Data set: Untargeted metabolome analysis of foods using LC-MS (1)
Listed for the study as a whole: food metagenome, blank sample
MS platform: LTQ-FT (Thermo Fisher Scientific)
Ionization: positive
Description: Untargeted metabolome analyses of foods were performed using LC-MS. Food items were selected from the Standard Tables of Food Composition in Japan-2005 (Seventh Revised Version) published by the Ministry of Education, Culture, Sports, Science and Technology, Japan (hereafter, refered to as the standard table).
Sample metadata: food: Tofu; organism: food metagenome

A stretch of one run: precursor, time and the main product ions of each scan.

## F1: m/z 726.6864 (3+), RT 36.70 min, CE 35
608.6362 47
637.8004 45
638.6528 33
656.4794 30
697.8643 49
698.4658 37
705.5769 30
741.5150 42
784.4190 39
843.7189 100
904.5991 46
912.2608 63
1922.2018 46
1940.7727 39

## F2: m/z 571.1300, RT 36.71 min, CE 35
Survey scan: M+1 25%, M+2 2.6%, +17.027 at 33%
395.3116 18
401.0771 11
438.8584 10
461.3053 9
475.5508 19
480.5754 30
525.6862 13
537.0605 100
538.1317 16
539.2377 21
540.0187 35
542.3882 9
550.1255 11
552.6807 11

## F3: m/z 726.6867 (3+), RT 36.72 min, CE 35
608.5775 38
638.0302 71
698.1317 92
741.4980 45
753.3292 40
784.4202 40
843.7747 76
844.5039 27
904.5837 48
905.5978 28
912.2769 78
1970.7317 48
1977.4847 65
1998.8864 100

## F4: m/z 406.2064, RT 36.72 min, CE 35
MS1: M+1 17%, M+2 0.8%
132.0178 7
192.1183 15
209.1674 53
210.1567 100
227.2041 11
228.0372 34
260.9099 6
274.2842 6
310.8342 9
361.2390 10
366.0966 5
378.8488 8
389.4705 25
393.0903 21

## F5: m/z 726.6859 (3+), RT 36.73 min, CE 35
608.6964 38
637.8791 50
646.3443 31
656.5871 37
697.9078 68
741.4836 43
753.3016 34
784.3783 41
843.7180 99
904.6115 52
912.2021 79
1957.7079 35
1969.0905 94
1971.3873 100

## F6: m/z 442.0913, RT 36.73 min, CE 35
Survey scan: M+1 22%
233.2208 18
234.0552 17
260.9785 16
280.1979 7
322.0136 100
326.0923 8
332.2818 7
340.0148 7
350.0720 6
352.0483 10
375.9359 5
381.8504 15
423.7469 18
424.3639 10

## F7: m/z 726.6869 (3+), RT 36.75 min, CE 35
608.4857 26
638.1693 60
646.5606 32
698.1285 54
705.4849 44
741.6003 48
742.5534 24
784.3923 24
843.7375 71
904.5130 47
912.2485 49
913.1789 25
1854.1871 50
1894.5148 100

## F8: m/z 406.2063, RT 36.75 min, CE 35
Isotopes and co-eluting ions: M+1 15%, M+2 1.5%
191.0117 17
209.1763 49
210.0387 100
227.1223 9
228.0457 34
276.2440 10
310.9188 21
323.1185 18
338.9292 12
363.3674 12
389.2202 29
395.2598 23
397.8112 16
401.0169 12

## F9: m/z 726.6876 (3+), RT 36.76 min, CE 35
608.6938 45
638.0982 71
656.4900 38
698.1482 100
705.6412 36
741.5279 62
784.3821 36
843.6620 91
844.6318 38
904.5781 44
912.0021 41
912.7899 68
1933.0691 40
1982.6193 79

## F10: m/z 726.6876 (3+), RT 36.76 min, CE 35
637.8304 50
698.1200 62
705.6051 38
741.5109 40
784.4178 40
843.7000 94
904.5667 54
912.2952 100
1790.3567 34
1865.1744 66
1917.8768 36
1980.6190 82
1990.9779 54
1999.4417 77

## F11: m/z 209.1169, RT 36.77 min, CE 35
92.9498 2
107.0484 4
120.9950 15
131.0257 43
135.0499 3
145.0753 10
147.0067 5
149.0307 18
152.9724 6
163.0632 18
165.0606 15
167.1008 2
191.0198 100

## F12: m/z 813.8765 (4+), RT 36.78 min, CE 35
789.5098 21
803.0223 25
971.3714 34
990.7375 20
1017.8653 20
1023.7538 90
1024.3960 100
1042.3481 19
1047.7775 47
1052.2646 49
1061.5038 18
1937.3523 24
1979.8708 21
1983.6158 82

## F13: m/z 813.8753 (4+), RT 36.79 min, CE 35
768.3024 12
789.5381 18
971.1690 13
989.8542 12
1004.5459 12
1023.8669 100
1047.1902 16
1047.9456 21
1919.4130 23
1968.5096 29
1971.8058 26
1975.3480 27
1991.5682 14
1998.2111 22

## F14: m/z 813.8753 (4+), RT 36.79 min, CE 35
789.7061 36
971.2180 29
990.1377 28
1023.0154 25
1023.9474 100
1024.7487 71
1036.4731 19
1042.2065 23
1047.3629 22
1048.0645 23
1052.1475 30
1053.0562 24
1958.0797 34
1958.9921 26

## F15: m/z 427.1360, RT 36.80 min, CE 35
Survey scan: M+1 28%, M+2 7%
185.9077 11
246.8761 19
251.1302 15
265.3318 14
317.8503 12
324.1495 100
344.9749 23
353.1868 53
364.3474 11
367.2258 75
381.1526 13
408.9590 91
415.4770 11
418.2242 19

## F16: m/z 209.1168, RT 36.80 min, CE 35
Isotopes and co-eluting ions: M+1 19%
92.9222 3
120.9752 16
130.9812 46
135.0596 2
145.0746 10
147.0055 5
148.9847 14
153.0283 6
162.9740 15
165.0658 12
167.0244 5
172.8566 4
191.1113 100

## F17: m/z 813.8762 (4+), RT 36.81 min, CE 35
789.4088 34
802.9527 24
990.6885 19
1017.9858 19
1023.4045 48
1024.2395 100
1046.5160 17
1047.8065 29
1052.1511 40
1052.8705 20
1900.6217 58
1948.1642 19
1994.5797 21
1996.0872 23

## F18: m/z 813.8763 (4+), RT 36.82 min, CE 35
803.0054 14
971.1807 19
990.9809 17
1023.9102 100
1024.8348 20
1047.7386 19
1052.0007 19
1061.7048 14
1878.2130 14
1964.6266 30
1967.9207 18
1969.9080 19
1971.0587 16
1992.2019 16

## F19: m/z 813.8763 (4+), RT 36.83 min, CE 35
786.0013 17
789.9233 25
803.2912 18
989.9001 24
1023.9488 100
1024.5857 47
1028.4156 21
1042.5286 17
1046.5559 18
1047.5876 27
1048.3345 17
1052.5020 34
1972.5839 32
1974.9650 62

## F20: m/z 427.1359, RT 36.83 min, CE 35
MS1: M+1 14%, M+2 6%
219.1494 25
247.0203 18
285.1353 21
287.9285 13
307.0606 22
313.2704 33
344.8138 12
347.2414 24
352.8513 21
367.0840 66
381.0430 100
384.2525 14
394.1819 12
409.0952 68

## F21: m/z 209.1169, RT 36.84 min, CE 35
93.0553 2
106.9637 2
120.9747 14
131.0572 38
135.0411 2
145.0669 9
147.0447 6
148.9692 16
153.0224 4
163.0077 18
165.0397 15
167.0426 4
173.0317 3
191.0349 100

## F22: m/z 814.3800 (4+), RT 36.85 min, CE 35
768.0110 14
789.6899 25
792.2787 12
971.0813 15
990.1579 13
1018.4720 9
1023.2537 21
1024.0950 100
1028.8055 15
1046.3536 11
1047.6113 28
1052.4409 47
1056.5638 10
1958.5143 9

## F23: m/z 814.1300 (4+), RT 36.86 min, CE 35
971.2886 23
1024.0479 79
1047.1277 24
1052.3064 27
1056.2240 23
1917.4465 23
1931.7574 39
1946.6586 61
1955.3787 100
1968.8490 30
1969.8127 23
1982.5364 46
1984.2365 70
1989.5477 30

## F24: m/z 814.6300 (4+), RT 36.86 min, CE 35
790.1200 10
984.7210 8
1023.8377 45
1024.7112 27
1028.5789 9
1047.8459 11
1052.6392 16
1923.1941 8
1938.1466 100
1970.2699 8
1975.6515 9
1980.6215 95
1988.8302 10
1992.8289 11

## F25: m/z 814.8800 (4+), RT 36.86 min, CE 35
768.4225 43
789.4075 17
803.0398 33
970.9952 25
990.8764 18
1018.0279 19
1023.8946 100
1024.5897 65
1028.5497 28
1036.5826 18
1047.5903 41
1052.4208 30
1053.2263 21
1966.7281 17

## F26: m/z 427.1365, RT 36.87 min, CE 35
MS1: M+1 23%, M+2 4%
307.1175 13
315.1954 13
317.2068 22
324.2843 52
353.0760 100
357.8522 17
366.7544 76
368.4407 13
381.0148 70
391.1609 12
408.3487 51
409.1096 76
410.4545 17
415.2235 11

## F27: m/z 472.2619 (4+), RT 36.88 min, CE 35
347.7201 34
401.2863 4
409.9397 12
415.4618 4
423.9398 29
443.9557 8
521.0242 100
522.0491 3
559.0996 5
570.5554 6
591.6277 4
730.2724 5
747.4453 3
846.5037 5

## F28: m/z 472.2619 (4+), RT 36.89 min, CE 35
347.7521 26
409.9720 15
415.3456 6
424.0358 31
444.0602 10
521.0490 100
521.9099 8
559.4078 6
570.6214 3
730.2325 3
747.4507 3
846.4532 4

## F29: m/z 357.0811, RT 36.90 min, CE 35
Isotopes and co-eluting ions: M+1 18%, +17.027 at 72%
136.9967 35
147.0586 40
180.9680 26
297.3684 17
320.7924 27
323.1828 19
334.2014 18
338.3867 49
339.1506 100
340.0853 20
342.1811 15
345.2030 25
346.4076 19
349.1529 16

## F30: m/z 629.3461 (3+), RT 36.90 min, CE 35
341.2070 9
521.0767 100
522.0132 7
559.1596 6
570.4206 13
591.7895 11
618.0595 12
700.6597 34
764.8183 28
765.6219 6
846.4695 16
847.5400 6
943.5634 6
1040.7079 6
